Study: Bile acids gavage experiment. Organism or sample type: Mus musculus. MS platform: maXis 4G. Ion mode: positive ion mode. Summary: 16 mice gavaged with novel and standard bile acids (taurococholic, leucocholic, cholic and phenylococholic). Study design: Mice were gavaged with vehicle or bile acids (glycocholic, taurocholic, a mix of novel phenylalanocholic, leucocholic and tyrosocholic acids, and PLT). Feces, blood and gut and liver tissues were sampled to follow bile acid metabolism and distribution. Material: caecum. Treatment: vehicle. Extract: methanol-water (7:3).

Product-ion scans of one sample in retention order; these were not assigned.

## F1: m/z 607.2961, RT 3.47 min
m/z (Th)	Rel. Int.
120.077	12
136.076	14
147.111	11
166.058	10
173.090	10
215.138	25
235.118	18
237.122	100
238.126	13
244.135	10
263.134	17
265.116	64
412.187	11
440.213	13

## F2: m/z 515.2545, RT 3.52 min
m/z (Th)	Rel. Int.
104.054	19
120.082	23
143.118	8
199.104	6
206.099	27
248.160	10
251.120	100
252.124	15
279.115	28
282.146	6
350.151	9
442.275	10
446.259	42
447.263	11

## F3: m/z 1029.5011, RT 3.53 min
m/z (Th)	Rel. Int.
229.165	6
315.168	9
337.142	8
374.110	6
429.273	7
446.255	31
515.241	6
715.239	6
786.288	15
804.284	8
1026.500	10
1026.596	10
1027.598	13
1029.510	100

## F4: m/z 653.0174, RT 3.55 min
m/z (Th)	Rel. Int.
143.118	100
171.112	91
244.163	39
325.184	18
402.697	28
459.242	17
493.204	28
568.344	70
569.345	23
595.987	21
596.320	26
639.384	40
650.846	84
651.348	63

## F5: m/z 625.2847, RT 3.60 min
m/z (Th)	Rel. Int.
120.081	5
136.074	5
237.122	15
245.114	7
263.139	7
265.112	8
270.179	7
335.182	7
363.175	5
510.245	5
539.999	4
622.028	100
623.031	36
625.286	6

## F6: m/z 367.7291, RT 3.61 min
m/z (Th)	Rel. Int.
86.097	13
110.076	8
120.080	38
129.101	12
157.135	21
166.059	10
173.128	100
175.116	8
181.102	19
207.121	25
209.103	18
235.119	85
236.121	13
306.157	19

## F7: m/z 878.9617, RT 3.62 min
m/z (Th)	Rel. Int.
249.159	6
260.197	11
277.153	8
282.181	4
375.220	6
558.327	9
585.356	9
672.380	4
740.891	36
741.391	29
741.898	12
742.397	5
870.458	5
878.967	100

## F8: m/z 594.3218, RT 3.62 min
m/z (Th)	Rel. Int.
86.098	21
136.075	26
169.134	50
183.148	33
186.123	37
214.117	47
215.139	20
217.135	100
218.137	21
245.128	36
246.093	18
249.158	51
260.193	28
359.174	44

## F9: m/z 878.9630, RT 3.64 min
m/z (Th)	Rel. Int.
147.113	6
249.159	7
260.196	11
277.152	8
375.216	7
487.289	4
558.324	5
585.358	6
672.378	5
740.891	43
741.391	35
741.895	14
742.395	5
878.964	100

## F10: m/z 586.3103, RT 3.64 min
m/z (Th)	Rel. Int.
86.097	12
136.074	66
137.079	16
171.114	12
183.148	60
184.151	13
211.142	34
249.158	100
250.158	20
260.196	52
277.151	43
282.178	20
326.170	15
375.216	12

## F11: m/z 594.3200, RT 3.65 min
m/z (Th)	Rel. Int.
86.099	35
136.075	55
185.165	36
186.120	33
201.123	100
215.136	37
217.135	60
249.158	84
260.195	47
263.139	48
296.196	59
314.207	63
318.088	30
427.287	38

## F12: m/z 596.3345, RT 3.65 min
m/z (Th)	Rel. Int.
86.098	31
136.077	39
147.113	28
171.113	47
183.147	28
185.162	44
199.185	30
201.122	100
215.137	32
217.135	39
249.159	38
263.133	33
296.198	46
314.206	56

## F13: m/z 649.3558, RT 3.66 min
m/z (Th)	Rel. Int.
143.117	81
169.097	58
169.134	35
171.112	77
187.070	27
197.127	37
268.163	47
284.196	68
371.227	36
494.955	100
495.289	73
561.213	26
584.345	30
643.870	37

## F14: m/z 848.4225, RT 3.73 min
m/z (Th)	Rel. Int.
215.101	18
314.170	10
328.186	13
429.199	30
443.215	49
444.221	10
487.254	10
514.284	30
542.282	100
543.288	27
808.002	15
846.432	14
846.474	15
848.424	35

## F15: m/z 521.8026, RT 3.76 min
m/z (Th)	Rel. Int.
120.081	100
143.117	57
171.113	64
185.092	22
217.132	14
231.168	13
259.165	12
298.176	12
318.179	14
329.192	20
363.218	60
363.720	18
428.260	32
436.754	22

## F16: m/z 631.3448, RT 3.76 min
m/z (Th)	Rel. Int.
86.098	16
120.081	23
185.165	32
213.160	100
215.143	17
227.177	17
229.155	16
233.163	16
262.115	18
326.244	23
333.183	18
514.289	16
515.265	31
631.352	20

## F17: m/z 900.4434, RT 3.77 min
m/z (Th)	Rel. Int.
229.153	100
246.185	10
282.189	9
305.116	9
414.233	9
429.286	9
450.173	10
477.264	11
705.330	8
817.413	10
894.352	10
897.423	10
897.503	10
898.441	19

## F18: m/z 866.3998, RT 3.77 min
m/z (Th)	Rel. Int.
129.104	11
159.091	11
213.159	11
215.103	11
215.140	10
243.136	11
244.130	12
263.138	15
333.196	14
367.128	11
423.192	10
491.258	23
534.213	10
866.412	100

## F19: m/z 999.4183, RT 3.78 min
m/z (Th)	Rel. Int.
147.113	34
234.142	84
272.122	26
387.149	68
420.222	65
421.227	24
573.230	100
574.232	32
630.252	85
631.256	36
718.339	23
793.316	48
794.319	24
817.404	38

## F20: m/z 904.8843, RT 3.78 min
m/z (Th)	Rel. Int.
301.102	30
430.144	56
531.190	59
614.229	67
615.240	21
685.269	100
686.265	28
703.279	64
816.366	67
817.365	28
894.347	82
895.342	45
896.339	29
904.889	38

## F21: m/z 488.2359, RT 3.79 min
m/z (Th)	Rel. Int.
108.046	19
120.082	21
122.060	17
126.054	13
138.056	30
166.050	100
166.084	7
180.099	8
217.134	13
245.129	8
277.147	7
277.185	7
295.165	8
488.233	10

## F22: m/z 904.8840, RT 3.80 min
m/z (Th)	Rel. Int.
301.101	38
430.143	45
531.194	58
614.230	83
632.238	31
685.268	100
686.267	38
703.276	66
704.282	29
816.363	73
817.363	32
894.346	72
895.339	29
904.888	30

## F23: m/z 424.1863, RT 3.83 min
m/z (Th)	Rel. Int.
110.073	3
120.082	13
124.076	13
130.084	2
156.075	3
179.095	2
180.102	100
181.105	9
183.116	3
206.115	2
213.081	3
231.111	2
270.098	3
303.171	3

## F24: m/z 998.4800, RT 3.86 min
m/z (Th)	Rel. Int.
147.114	11
204.043	9
204.085	9
213.124	8
245.111	9
263.132	16
279.128	11
279.162	8
362.204	12
372.173	10
470.290	11
477.266	23
592.287	9
998.479	100

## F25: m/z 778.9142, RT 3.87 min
m/z (Th)	Rel. Int.
298.138	52
316.149	48
385.171	77
386.173	27
403.181	77
416.259	33
487.295	29
498.255	100
499.259	28
516.265	42
585.285	54
603.294	78
604.301	24
778.918	80

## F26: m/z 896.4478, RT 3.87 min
m/z (Th)	Rel. Int.
303.168	12
380.142	100
465.234	9
475.226	59
476.224	13
493.227	84
494.239	26
495.238	9
588.304	11
650.338	10
689.361	25
690.353	10
893.462	12
896.453	87

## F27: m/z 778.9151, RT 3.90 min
m/z (Th)	Rel. Int.
288.151	34
298.137	81
316.147	62
385.168	94
403.180	90
480.241	28
487.294	35
498.254	100
499.256	30
516.264	66
567.275	28
585.284	50
603.295	91
778.917	50

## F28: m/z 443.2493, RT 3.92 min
m/z (Th)	Rel. Int.
107.048	14
120.082	14
130.127	8
136.076	12
137.060	99
179.069	24
201.123	7
206.116	100
207.118	13
250.143	77
251.146	10
267.172	27
278.173	13
295.201	12

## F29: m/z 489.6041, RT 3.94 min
m/z (Th)	Rel. Int.
104.055	10
120.082	13
136.079	15
145.098	36
147.116	12
166.085	14
173.129	100
174.135	14
175.118	12
201.123	31
215.135	16
229.155	12
346.144	12
487.325	13

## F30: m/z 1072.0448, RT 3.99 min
m/z (Th)	Rel. Int.
298.178	9
517.219	9
586.316	10
616.855	9
633.245	10
655.336	9
687.336	9
711.359	9
725.454	9
735.922	9
1068.455	9
1069.614	13
1070.474	11
1072.049	100

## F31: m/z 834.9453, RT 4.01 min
m/z (Th)	Rel. Int.
175.118	22
288.202	20
342.198	10
401.287	13
471.240	14
529.342	16
542.283	16
543.287	12
670.335	24
671.345	11
741.375	15
832.431	10
833.415	11
834.952	100

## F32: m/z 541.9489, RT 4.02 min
m/z (Th)	Rel. Int.
86.099	26
104.052	19
129.101	20
130.085	19
136.078	38
147.111	40
183.115	24
201.124	100
219.077	18
229.119	93
245.132	19
261.090	56
278.146	26
279.170	31

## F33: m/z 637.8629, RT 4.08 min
m/z (Th)	Rel. Int.
136.077	7
171.148	7
199.143	13
199.179	46
227.174	100
228.177	14
312.226	8
326.241	61
327.244	13
344.180	8
397.315	7
425.310	22
489.303	7
588.372	8

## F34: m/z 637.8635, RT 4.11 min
m/z (Th)	Rel. Int.
136.075	9
171.151	9
199.143	13
199.179	51
213.158	9
227.174	100
228.178	16
263.136	7
326.242	53
327.245	9
397.312	10
425.313	20
426.317	7
489.303	10

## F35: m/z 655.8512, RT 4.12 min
m/z (Th)	Rel. Int.
86.095	18
143.118	13
173.091	13
173.128	100
174.132	22
177.054	13
201.123	78
202.125	14
215.139	18
279.135	14
331.232	22
355.191	25
356.207	12
373.203	12

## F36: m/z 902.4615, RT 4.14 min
m/z (Th)	Rel. Int.
136.077	13
229.124	9
229.151	7
303.173	8
357.215	100
358.216	18
360.148	7
408.169	8
476.213	9
484.272	7
628.855	6
899.386	11
899.450	9
899.501	7

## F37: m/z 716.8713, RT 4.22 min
m/z (Th)	Rel. Int.
143.118	100
171.111	78
201.121	21
263.136	53
284.197	48
286.139	70
329.181	21
339.204	20
342.199	27
357.174	59
371.193	22
442.262	23
464.245	27
470.262	34

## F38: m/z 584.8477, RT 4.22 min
m/z (Th)	Rel. Int.
86.099	12
199.179	100
200.183	14
201.120	12
227.174	51
229.114	15
229.157	8
342.201	59
343.202	15
425.239	13
443.250	10
455.293	9
538.331	8
556.334	9

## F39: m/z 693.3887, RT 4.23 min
m/z (Th)	Rel. Int.
147.112	25
157.133	28
185.128	100
186.126	23
187.106	14
215.138	14
260.198	12
284.191	21
285.197	16
300.154	19
303.165	22
424.251	13
601.331	12
693.383	14

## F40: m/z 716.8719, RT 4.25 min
m/z (Th)	Rel. Int.
120.082	16
143.117	39
171.112	100
226.115	19
258.108	18
263.137	26
284.170	19
284.194	21
286.137	60
329.184	21
357.174	34
442.259	21
455.284	16
470.257	21

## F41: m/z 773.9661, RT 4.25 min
m/z (Th)	Rel. Int.
229.118	25
243.104	27
244.164	74
245.166	28
297.157	40
314.176	29
325.153	43
342.178	81
343.179	24
357.245	20
427.262	31
438.231	36
455.263	100
773.974	45

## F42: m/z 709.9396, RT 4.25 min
m/z (Th)	Rel. Int.
186.124	11
212.104	9
214.119	100
215.124	9
229.149	6
244.163	32
299.208	27
302.154	6
311.167	6
327.199	43
357.246	7
546.842	9
603.390	8
603.895	5

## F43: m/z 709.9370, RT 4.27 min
m/z (Th)	Rel. Int.
186.123	14
212.103	7
214.118	100
215.122	13
244.164	31
299.205	27
300.207	6
327.202	45
328.204	10
357.249	8
470.330	6
546.843	19
547.344	16
709.942	7

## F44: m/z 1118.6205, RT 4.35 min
m/z (Th)	Rel. Int.
173.127	7
326.234	6
425.306	6
475.289	8
531.255	100
532.257	35
533.265	12
560.382	7
588.378	13
694.314	16
695.325	10
793.390	9
1116.934	6
1118.632	72

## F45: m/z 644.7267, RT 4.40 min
m/z (Th)	Rel. Int.
201.123	30
212.101	56
244.165	100
245.167	18
296.195	34
325.184	19
357.252	29
385.243	21
470.330	21
513.305	21
546.841	45
547.342	29
627.346	21
640.438	45

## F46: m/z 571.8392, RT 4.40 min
m/z (Th)	Rel. Int.
86.098	29
120.080	27
175.121	12
199.178	100
200.180	15
201.124	15
227.175	61
284.161	10
290.141	10
312.163	18
342.197	47
343.207	18
383.188	11
403.231	12

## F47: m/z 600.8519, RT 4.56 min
m/z (Th)	Rel. Int.
187.070	47
244.092	100
263.137	26
270.181	23
278.153	25
311.168	48
313.175	45
329.180	48
341.170	38
357.174	34
391.237	28
400.218	19
428.211	22
547.328	40

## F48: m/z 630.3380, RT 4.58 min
m/z (Th)	Rel. Int.
86.097	10
110.072	8
120.082	8
185.164	100
186.164	8
201.107	9
213.160	32
218.149	24
317.215	7
328.185	8
418.263	12
444.256	8
529.200	13
546.321	13

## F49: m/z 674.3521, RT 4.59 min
m/z (Th)	Rel. Int.
116.073	7
120.083	5
180.102	14
213.160	7
217.168	7
263.143	7
285.137	6
303.169	10
305.188	12
383.127	100
384.129	19
385.127	9
470.263	22
471.267	6

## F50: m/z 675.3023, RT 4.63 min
m/z (Th)	Rel. Int.
120.078	4
136.078	4
180.102	84
181.102	12
231.068	6
305.185	6
343.174	6
344.172	4
383.125	100
384.128	30
385.120	11
470.261	20
471.264	9
673.301	9

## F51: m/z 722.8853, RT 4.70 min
m/z (Th)	Rel. Int.
187.068	93
201.122	14
254.148	30
272.161	42
273.159	16
282.135	20
293.105	16
300.154	100
301.157	34
379.165	12
444.216	12
573.318	44
573.821	41
722.884	42

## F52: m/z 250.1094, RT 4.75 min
m/z (Th)	Rel. Int.
92.060	7
107.037	30
108.044	8
119.037	6
125.000	7
134.047	100
135.052	10
140.032	11
150.004	18
152.056	7
165.023	37
167.023	19
171.027	7
182.049	71

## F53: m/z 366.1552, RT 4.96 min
m/z (Th)	Rel. Int.
109.064	7
134.044	9
149.098	6
161.137	8
165.099	6
182.049	100
183.050	8
184.038	8
194.048	27
197.094	7
240.182	9
245.163	6
250.109	12
251.109	8

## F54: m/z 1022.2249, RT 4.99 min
m/z (Th)	Rel. Int.
355.261	31
356.265	9
373.271	100
374.274	28
375.277	4
391.283	61
392.284	13
393.294	2
409.292	23
410.295	8
817.579	46
818.582	26
819.584	9

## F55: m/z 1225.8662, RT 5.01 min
m/z (Th)	Rel. Int.
355.260	11
356.265	2
373.271	44
374.273	10
391.281	27
392.285	7
409.292	13
410.297	3
799.572	3
817.581	100
818.583	52
819.585	15
820.588	2

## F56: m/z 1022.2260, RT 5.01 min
m/z (Th)	Rel. Int.
355.257	36
356.266	8
373.270	100
374.273	30
375.277	8
391.279	33
392.285	12
409.294	19
533.312	9
613.202	4
614.287	5
817.588	27
818.583	13
819.581	7

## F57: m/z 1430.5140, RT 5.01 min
m/z (Th)	Rel. Int.
355.274	6
373.263	5
391.284	10
431.272	6
434.183	5
800.506	5
817.579	100
818.584	54
819.594	10
820.575	5
889.872	5
1121.976	5
1131.029	6
1222.146	5

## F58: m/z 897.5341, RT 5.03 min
m/z (Th)	Rel. Int.
86.096	4
216.097	4
337.256	9
338.255	6
353.250	7
355.261	85
356.264	24
371.256	28
372.257	9
373.271	100
374.274	20
389.267	5
391.283	14
392.292	5

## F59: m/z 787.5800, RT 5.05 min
m/z (Th)	Rel. Int.
273.184	3
344.260	3
361.283	54
362.287	12
363.289	3
379.294	100
380.296	23
381.305	4

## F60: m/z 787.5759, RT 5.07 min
m/z (Th)	Rel. Int.
201.086	4
228.129	3
244.128	4
290.216	3
344.255	3
355.270	3
361.286	41
362.286	14
365.315	8
373.276	3
379.211	3
379.294	100
380.298	40
381.301	6

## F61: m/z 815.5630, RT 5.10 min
m/z (Th)	Rel. Int.
245.152	13
271.169	10
335.232	15
337.253	11
353.245	80
354.250	23
355.261	88
356.262	27
371.253	45
373.271	100
374.275	20
389.270	39
390.265	14
407.281	13

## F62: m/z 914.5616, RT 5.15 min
m/z (Th)	Rel. Int.
355.259	12
373.273	39
374.283	10
391.280	21
408.306	100
409.310	30
413.265	11
426.321	18
427.318	16
431.273	11
504.253	15
506.277	67
507.274	21
888.506	9

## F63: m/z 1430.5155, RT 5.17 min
m/z (Th)	Rel. Int.
373.272	3
391.279	14
392.282	4
817.580	100
818.584	56
819.583	16
820.591	3

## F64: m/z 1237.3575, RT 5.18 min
m/z (Th)	Rel. Int.
355.257	10
373.269	30
374.274	11
391.281	51
392.284	22
426.319	64
427.325	20
431.281	22
817.578	100
818.579	53
819.590	15
839.558	61
840.572	25
841.574	8

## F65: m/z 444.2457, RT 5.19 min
m/z (Th)	Rel. Int.
94.069	3
120.084	3
122.062	13
138.092	100
139.092	8
140.106	12
207.148	19
223.188	3
233.163	3
251.173	35
252.179	5
279.168	5
297.171	3
444.247	6

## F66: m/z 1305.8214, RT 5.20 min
m/z (Th)	Rel. Int.
126.065	8
355.261	37
373.271	100
374.271	17
391.285	73
392.293	22
426.317	14
431.281	16
630.290	8
799.574	30
800.591	10
813.423	15
817.577	8
897.539	12

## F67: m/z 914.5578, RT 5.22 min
m/z (Th)	Rel. Int.
355.259	50
356.263	11
373.183	8
373.272	100
374.278	17
391.279	25
408.311	37
409.314	25
413.264	22
426.318	11
431.272	17
506.279	8
537.198	8
561.270	8

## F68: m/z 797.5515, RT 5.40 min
m/z (Th)	Rel. Int.
193.123	5
201.126	5
337.252	6
338.254	6
353.241	12
355.259	100
356.268	35
371.258	7
373.272	92
374.277	22
389.263	23
390.269	12
430.240	5
431.266	5

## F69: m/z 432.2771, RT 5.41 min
m/z (Th)	Rel. Int.
93.073	40
110.099	28
137.048	40
141.067	27
149.096	27
149.131	28
163.075	26
170.104	26
171.100	46
195.115	35
199.150	26
217.134	32
275.164	29
432.273	100

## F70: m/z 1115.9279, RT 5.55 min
m/z (Th)	Rel. Int.
186.060	5
187.106	100
188.112	15
209.088	7
228.130	6
290.082	6
298.138	13
316.144	78
317.151	7
421.112	5
486.259	6
487.254	6
511.164	6
622.015	6

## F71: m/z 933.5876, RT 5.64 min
m/z (Th)	Rel. Int.
313.151	13
315.163	5
325.153	6
327.168	2
615.314	10
616.314	5
617.329	100
618.331	37
619.336	10

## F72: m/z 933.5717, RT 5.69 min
m/z (Th)	Rel. Int.
84.082	3
129.105	3
313.153	21
315.169	5
325.146	10
327.166	5
515.256	3
543.313	3
615.312	52
616.320	15
617.327	100
618.330	36
619.343	18
620.342	6

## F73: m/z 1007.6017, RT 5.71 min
m/z (Th)	Rel. Int.
190.038	6
204.094	6
208.060	14
313.149	12
315.162	10
325.154	9
327.163	7
598.334	9
615.314	91
616.317	24
617.327	100
618.329	47
619.342	17
620.320	13

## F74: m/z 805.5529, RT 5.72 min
m/z (Th)	Rel. Int.
147.115	3
357.276	3
358.274	3
375.288	2
411.252	3
412.249	3
413.200	2
413.264	100
414.266	42
415.277	24
416.286	4

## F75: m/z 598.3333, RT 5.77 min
m/z (Th)	Rel. Int.
126.023	8
146.060	7
162.054	100
163.058	18
180.100	86
181.107	13
190.047	43
191.054	8
208.060	53
209.062	9
303.166	13
337.254	10
356.270	7
462.260	6

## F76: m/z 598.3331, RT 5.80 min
m/z (Th)	Rel. Int.
162.055	100
163.060	8
180.103	17
190.049	48
191.054	4
208.060	63
209.061	8
229.158	3
304.174	3
319.245	4
337.251	7
338.255	3
355.262	5
462.267	11

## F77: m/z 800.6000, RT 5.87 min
m/z (Th)	Rel. Int.
309.254	3
337.254	3
355.261	10
356.266	4
357.278	5
373.271	36
374.274	10
375.273	3
391.283	59
392.287	22
408.312	2
413.264	100
414.266	21
431.276	3

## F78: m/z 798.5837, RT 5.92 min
m/z (Th)	Rel. Int.
309.256	9
337.250	4
355.262	28
356.263	5
373.272	45
374.276	16
391.239	4
391.282	100
392.286	26
393.293	4
405.168	4
408.305	5
413.263	28
454.290	3

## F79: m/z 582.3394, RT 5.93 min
m/z (Th)	Rel. Int.
128.050	2
146.060	100
147.063	5
147.116	2
174.055	37
175.057	6
192.064	46
193.068	7
281.219	2
355.261	4
356.261	3
373.275	2
413.266	3

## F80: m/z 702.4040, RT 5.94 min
m/z (Th)	Rel. Int.
132.103	4
214.136	4
227.178	4
229.164	5
230.153	5
287.173	14
297.150	5
333.179	100
334.177	21
402.247	5
413.269	4
446.267	9
474.256	14
475.248	5

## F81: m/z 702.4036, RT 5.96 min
m/z (Th)	Rel. Int.
86.093	7
116.070	9
184.076	10
226.027	6
248.125	6
287.172	13
298.164	7
333.179	100
334.179	18
365.221	6
391.291	8
446.257	8
474.256	12
475.263	7

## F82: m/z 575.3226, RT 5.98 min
m/z (Th)	Rel. Int.
124.112	16
140.069	9
158.094	8
172.110	15
206.101	16
229.155	12
271.179	100
272.182	23
299.172	50
300.182	11
319.181	31
350.187	7
412.254	11
413.260	8

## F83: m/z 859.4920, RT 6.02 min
m/z (Th)	Rel. Int.
104.109	2
437.191	100
438.194	26
439.197	4
445.298	3
468.307	14
469.311	2

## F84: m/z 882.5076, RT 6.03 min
m/z (Th)	Rel. Int.
104.108	21
184.072	19
185.079	3
437.190	8
438.189	2
450.299	4
468.307	100
469.309	21
470.313	4
490.283	4
491.301	2

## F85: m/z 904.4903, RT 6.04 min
m/z (Th)	Rel. Int.
86.099	4
104.107	8
120.078	4
415.213	5
431.215	14
437.187	16
438.197	13
468.308	3
489.282	3
490.208	3
490.288	100
491.291	24
492.296	4
493.300	4

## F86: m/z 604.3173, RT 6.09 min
m/z (Th)	Rel. Int.
93.072	10
98.984	11
115.042	8
188.092	18
206.097	12
214.048	100
215.052	11
230.044	10
299.254	37
300.264	14
337.249	8
500.261	10
585.356	8
604.320	20

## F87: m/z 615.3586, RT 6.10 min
m/z (Th)	Rel. Int.
126.024	9
148.001	8
159.114	7
162.055	42
190.048	40
191.052	6
208.061	100
209.064	7
245.150	7
355.259	20
356.264	7
462.270	21
465.262	8
484.249	11

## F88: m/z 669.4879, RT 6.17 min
m/z (Th)	Rel. Int.
104.103	6
123.080	5
187.103	5
195.144	7
206.090	6
228.050	5
243.123	6
253.104	7
309.199	8
342.222	6
428.202	6
494.328	13
622.040	9
669.490	100

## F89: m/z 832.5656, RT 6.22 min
m/z (Th)	Rel. Int.
198.051	3
216.060	8
268.260	3
299.255	74
300.259	11
379.222	8
422.262	25
423.268	4
438.355	2
440.275	100
441.278	23
442.280	6

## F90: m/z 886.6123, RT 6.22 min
m/z (Th)	Rel. Int.
104.108	4
184.073	11
476.310	3
494.322	100
495.326	25
496.330	4

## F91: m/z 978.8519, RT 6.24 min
m/z (Th)	Rel. Int.
175.117	26
246.154	24
317.191	28
356.190	39
431.234	28
488.258	100
489.253	23
516.303	12
559.292	42
560.294	15
586.328	36
587.332	11
672.375	21
801.433	15
